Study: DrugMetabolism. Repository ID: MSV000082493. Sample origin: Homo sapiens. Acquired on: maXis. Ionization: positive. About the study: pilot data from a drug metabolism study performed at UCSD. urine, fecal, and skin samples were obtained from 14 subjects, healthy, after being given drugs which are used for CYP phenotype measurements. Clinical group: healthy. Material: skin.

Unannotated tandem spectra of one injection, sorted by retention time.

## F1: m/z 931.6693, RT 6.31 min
peak_mz;Relative intensity
117.085;1
211.093;1
221.119;1
261.219;1
296.992;1
317.170;1
327.204;1
337.101;2
344.962;1
365.136;1
408.982;1
430.387;1
467.186;1
467.313;1
550.019;1
587.563;1
619.435;2
635.439;1
677.442;2
759.110;1
890.891;1
927.653;2
927.725;2
928.713;4
929.603;2
929.705;6
929.771;2
931.671;100

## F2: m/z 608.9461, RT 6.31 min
peak_mz;Relative intensity
115.108;76
117.088;41
139.109;25
155.105;26
170.104;25
177.089;27
185.131;32
214.155;72
243.178;62
259.075;30
263.206;34
267.163;29
272.184;45
337.098;38
337.139;29
361.316;26
365.151;27
373.351;27
413.396;31
423.371;100
457.811;30
499.248;42
519.812;31
530.380;33
605.426;44
605.470;38
607.383;31
607.443;27

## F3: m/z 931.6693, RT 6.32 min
peak_mz;Relative intensity
126.072;1
209.089;1
222.113;1
269.242;1
269.281;1
274.278;1
291.223;1
337.111;2
338.108;1
339.300;1
347.209;1
371.312;1
504.322;1
581.339;1
619.403;1
647.419;1
677.448;2
773.561;1
845.597;1
910.179;1
927.633;2
927.711;3
928.663;2
928.704;3
928.960;2
929.544;1
929.697;5
931.668;100

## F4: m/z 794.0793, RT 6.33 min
peak_mz;Relative intensity
115.073;27
115.105;11
116.079;13
117.088;100
133.080;11
137.103;32
157.119;15
159.138;18
166.126;49
173.120;10
175.130;78
204.151;52
231.155;15
233.174;74
262.194;51
281.242;11
291.214;37
331.240;13
349.259;18
367.282;11
407.303;15
425.319;28
657.478;10
791.041;17
791.523;11
791.584;11
792.405;11
792.561;16

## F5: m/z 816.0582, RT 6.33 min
peak_mz;Relative intensity
89.054;3
115.073;3
117.088;5
133.085;5
157.105;4
175.131;4
186.126;5
233.173;4
255.088;3
281.252;9
331.203;2
554.804;3
583.402;3
613.414;3
634.580;5
652.584;4
654.445;2
778.254;3
795.560;3
812.554;10
813.078;13
813.543;5
813.582;7
813.629;7
814.080;5
814.383;3
814.550;33
816.059;100

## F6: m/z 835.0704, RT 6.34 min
peak_mz;Relative intensity
81.025;10
115.109;16
117.087;8
133.077;7
144.069;8
157.121;13
173.155;7
175.130;8
214.158;9
233.171;24
234.182;10
243.179;7
244.165;9
273.191;15
281.250;15
283.268;9
365.135;8
377.218;8
543.395;7
603.410;7
634.580;8
735.558;7
831.621;9
831.661;9
832.090;16
832.593;43
833.090;28
835.067;100

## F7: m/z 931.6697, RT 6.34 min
peak_mz;Relative intensity
255.167;2
264.182;2
313.220;1
322.287;1
328.752;1
337.103;5
341.041;1
438.304;2
441.986;2
457.958;2
470.250;2
627.449;1
677.428;1
694.425;1
731.046;3
834.546;1
843.584;2
844.589;2
865.147;1
869.552;2
873.672;1
927.665;2
927.706;5
928.630;2
928.719;5
929.125;2
929.680;7
931.670;100

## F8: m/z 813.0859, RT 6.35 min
peak_mz;Relative intensity
99.077;50
133.091;51
145.123;93
149.077;50
175.130;41
177.110;49
186.124;50
197.112;44
221.137;50
253.152;47
272.178;42
273.200;44
281.247;99
282.246;80
302.204;46
306.206;85
447.287;71
563.376;65
621.407;87
652.569;59
670.455;46
795.553;54
809.544;42
809.604;67
810.074;57
810.579;100
810.625;52
811.077;52

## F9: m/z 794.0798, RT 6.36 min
peak_mz;Relative intensity
87.039;15
99.077;35
101.094;15
108.082;43
115.071;26
117.087;79
137.104;46
157.121;21
166.126;55
175.131;100
195.147;12
204.152;33
205.153;11
224.170;9
231.156;15
233.174;88
262.197;47
281.247;18
291.216;42
309.219;10
320.242;11
349.260;26
367.270;16
407.295;9
425.311;20
483.357;12
599.431;10
791.557;10

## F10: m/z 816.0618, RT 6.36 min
peak_mz;Relative intensity
99.077;2
117.087;2
133.082;2
157.133;1
166.125;1
175.134;2
177.111;2
186.123;3
215.152;2
233.176;1
244.160;2
273.184;2
281.246;6
331.227;1
447.293;1
563.410;1
621.416;3
679.455;2
737.529;2
795.554;1
812.555;3
812.625;2
813.074;11
813.578;7
814.052;2
814.096;3
814.553;24
816.060;100

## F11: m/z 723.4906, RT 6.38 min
peak_mz;Relative intensity
87.043;5
99.077;4
108.084;8
117.088;12
137.102;3
175.129;11
195.145;3
233.173;10
291.216;3
327.074;3
349.262;4
383.144;7
384.143;5
425.320;3
439.205;13
495.267;27
496.276;9
551.329;42
552.336;15
553.338;3
607.393;53
608.396;18
609.396;7
663.454;100
664.457;58
665.463;15
685.439;29
686.444;7

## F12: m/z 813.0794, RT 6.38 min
peak_mz;Relative intensity
99.075;15
101.090;9
115.072;13
117.087;17
133.085;14
157.103;13
175.134;24
233.178;15
273.183;11
281.244;23
302.709;9
331.228;12
331.738;11
389.260;14
505.338;13
564.387;10
621.433;12
634.574;9
653.572;11
663.465;10
677.441;9
679.457;19
737.498;11
795.546;9
809.603;13
810.584;15
811.563;9
813.067;100

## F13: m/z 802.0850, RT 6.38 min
peak_mz;Relative intensity
87.039;24
99.076;53
115.071;29
117.089;79
157.102;29
157.118;36
175.132;60
185.117;27
186.122;90
206.139;26
214.140;24
215.146;53
233.174;27
244.164;99
273.188;75
293.205;24
302.210;48
331.230;42
389.256;60
445.277;24
447.295;43
505.335;58
563.373;63
621.417;75
679.459;60
737.507;32
795.537;25
800.537;100

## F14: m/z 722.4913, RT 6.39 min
peak_mz;Relative intensity
108.082;3
117.088;10
175.131;5
233.172;4
383.140;4
439.204;8
495.266;21
496.277;5
551.326;28
552.333;9
607.390;42
608.394;16
663.454;100
664.457;45
665.460;10
685.435;12
686.437;5

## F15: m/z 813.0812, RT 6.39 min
peak_mz;Relative intensity
99.076;20
115.073;14
117.086;29
155.096;10
157.103;13
157.118;15
159.137;13
175.130;12
215.148;13
244.165;15
281.249;21
282.694;13
291.221;11
302.203;18
447.288;10
448.291;18
503.332;11
563.377;20
652.582;21
679.465;22
737.498;21
796.551;11
804.571;13
809.587;15
810.589;14
811.068;11
811.552;12
813.071;100

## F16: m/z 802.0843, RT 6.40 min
peak_mz;Relative intensity
99.076;16
101.092;14
115.072;18
117.088;45
157.100;26
157.119;16
175.131;35
186.123;61
206.139;20
215.145;73
233.176;31
244.166;62
273.186;43
302.211;41
331.233;45
360.249;14
389.254;33
447.294;53
503.318;26
505.337;35
561.357;20
563.378;37
619.404;14
621.416;27
679.456;22
737.497;33
795.542;24
800.536;100

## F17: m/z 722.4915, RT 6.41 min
peak_mz;Relative intensity
108.083;3
117.087;4
175.131;5
383.146;3
384.145;3
439.204;7
440.211;3
495.266;25
496.271;7
551.330;31
552.334;11
607.392;42
608.394;20
609.402;4
663.454;100
664.457;51
665.459;11
685.435;15
686.438;3

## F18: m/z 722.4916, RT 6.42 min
peak_mz;Relative intensity
117.087;4
175.133;5
233.174;3
439.205;3
495.266;13
496.269;3
551.329;18
552.333;7
607.393;31
608.396;11
663.454;100
664.458;46
665.463;11
685.434;9
686.437;3

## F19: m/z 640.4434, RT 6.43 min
peak_mz;Relative intensity
115.110;3
123.115;3
173.137;3
174.157;3
179.106;3
214.154;5
231.191;4
272.200;3
273.202;3
283.269;5
299.278;2
306.206;3
321.029;3
325.196;3
325.247;3
337.087;3
391.366;2
407.213;3
411.367;5
412.351;4
559.833;2
573.109;2
619.440;4
637.526;5
637.974;8
638.476;4
638.533;5
640.445;100

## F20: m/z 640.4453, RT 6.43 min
peak_mz;Relative intensity
107.083;1
115.113;3
153.088;1
173.116;2
173.154;6
183.141;1
214.156;3
217.100;2
243.177;5
257.227;2
272.196;1
325.186;1
326.201;3
328.311;2
338.109;2
357.139;2
495.252;2
509.194;2
570.954;1
607.387;2
637.534;3
637.745;2
637.966;3
638.471;3
638.524;2
638.605;4
638.754;2
640.445;100

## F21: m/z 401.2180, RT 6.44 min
peak_mz;Relative intensity
115.962;14
118.965;6
133.970;9
163.072;18
180.181;6
233.072;5
287.109;6
321.236;6
329.209;5
343.151;5
345.164;6
345.667;7
352.680;100
353.180;60
353.353;7
353.675;55
354.176;22
354.676;7
356.278;8
364.060;5
374.194;6
378.004;8
382.212;6
389.711;10
390.210;9
399.209;7
399.255;9
399.308;50

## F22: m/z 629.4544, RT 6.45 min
peak_mz;Relative intensity
81.026;32
99.077;8
115.109;45
117.088;35
157.116;9
167.104;6
173.152;80
174.155;10
175.128;26
177.009;6
185.133;63
214.156;100
231.194;28
233.172;18
243.179;34
251.179;6
272.192;16
289.236;18
291.219;12
301.223;12
369.262;11
388.282;6
405.354;7
422.347;6
427.348;9
626.489;6
627.469;12
629.451;14

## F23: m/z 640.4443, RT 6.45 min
peak_mz;Relative intensity
115.110;3
173.150;2
184.072;1
185.131;2
189.161;2
195.150;2
196.157;2
212.182;1
214.156;4
227.121;2
272.194;1
284.266;1
292.239;1
301.213;1
325.195;4
330.240;1
337.107;3
369.255;2
603.471;2
620.526;1
624.591;2
637.436;2
637.528;5
637.683;1
637.977;2
638.483;2
638.540;2
640.444;100

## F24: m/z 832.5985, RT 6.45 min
peak_mz;Relative intensity
115.107;22
157.098;12
157.119;11
166.094;12
167.095;13
173.079;100
173.152;39
175.130;23
185.133;23
186.126;9
214.152;25
215.152;13
231.190;9
233.175;19
243.176;21
272.216;9
283.259;11
301.225;8
302.209;16
429.272;8
447.287;8
505.329;22
563.379;8
621.418;10
829.033;11
829.562;9
829.642;19
832.604;11

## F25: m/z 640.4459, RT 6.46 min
peak_mz;Relative intensity
99.114;2
157.121;2
185.128;3
205.116;2
214.152;5
221.128;2
231.193;2
234.171;2
307.255;2
325.197;3
327.299;2
337.094;3
339.111;2
390.300;3
391.312;3
417.802;2
503.354;3
563.401;2
563.463;2
607.476;2
622.007;2
637.532;10
637.967;5
638.396;2
638.473;4
638.513;3
638.616;3
640.446;100

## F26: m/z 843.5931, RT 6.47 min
peak_mz;Relative intensity
99.069;4
117.086;20
137.099;7
204.156;5
241.217;4
269.252;6
297.320;4
311.733;4
337.104;4
367.263;5
380.243;4
384.383;6
447.297;5
543.370;4
562.354;4
563.379;5
662.498;4
664.622;10
682.630;16
737.467;5
737.509;8
839.588;10
840.663;4
841.117;12
841.569;12
841.623;15
841.896;7
843.597;100

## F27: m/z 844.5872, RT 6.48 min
peak_mz;Relative intensity
99.075;4
101.092;3
117.088;4
166.128;5
173.154;3
175.130;5
177.114;4
243.179;5
272.701;3
273.191;6
279.194;3
297.282;5
309.280;3
447.291;4
664.622;3
682.630;5
683.647;5
840.593;3
840.648;3
841.089;4
841.607;12
841.896;5
841.999;3
842.110;7
842.277;4
842.603;9
842.680;3
844.591;100

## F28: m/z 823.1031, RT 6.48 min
peak_mz;Relative intensity
87.038;24
99.077;19
101.091;11
108.082;41
115.073;15
115.108;31
117.087;100
157.120;38
159.133;11
166.133;11
173.153;47
175.132;85
195.152;9
204.156;10
227.202;11
231.158;11
231.195;14
233.176;58
262.195;20
281.245;14
291.216;15
309.231;11
349.262;12
367.273;11
405.309;8
407.296;15
523.386;13
741.045;8

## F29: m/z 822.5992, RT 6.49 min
peak_mz;Relative intensity
99.076;20
101.091;18
108.081;24
115.072;50
115.109;23
117.087;80
118.092;10
137.105;17
157.121;20
159.134;9
166.126;22
173.153;49
175.131;100
195.147;28
204.152;30
224.168;8
231.156;12
231.195;11
233.174;58
262.196;31
281.246;9
291.219;52
291.711;10
320.236;10
349.265;13
367.271;14
407.299;16
523.387;9

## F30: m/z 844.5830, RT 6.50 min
peak_mz;Relative intensity
166.124;3
175.131;3
186.122;3
233.168;2
234.168;2
293.201;2
331.220;3
337.108;5
349.866;2
353.232;2
356.925;2
360.249;2
365.133;2
447.291;3
467.821;2
505.350;2
795.543;4
837.090;2
840.573;2
840.647;3
841.112;6
841.573;5
841.624;7
842.094;5
842.228;5
842.595;10
842.959;2
844.585;100
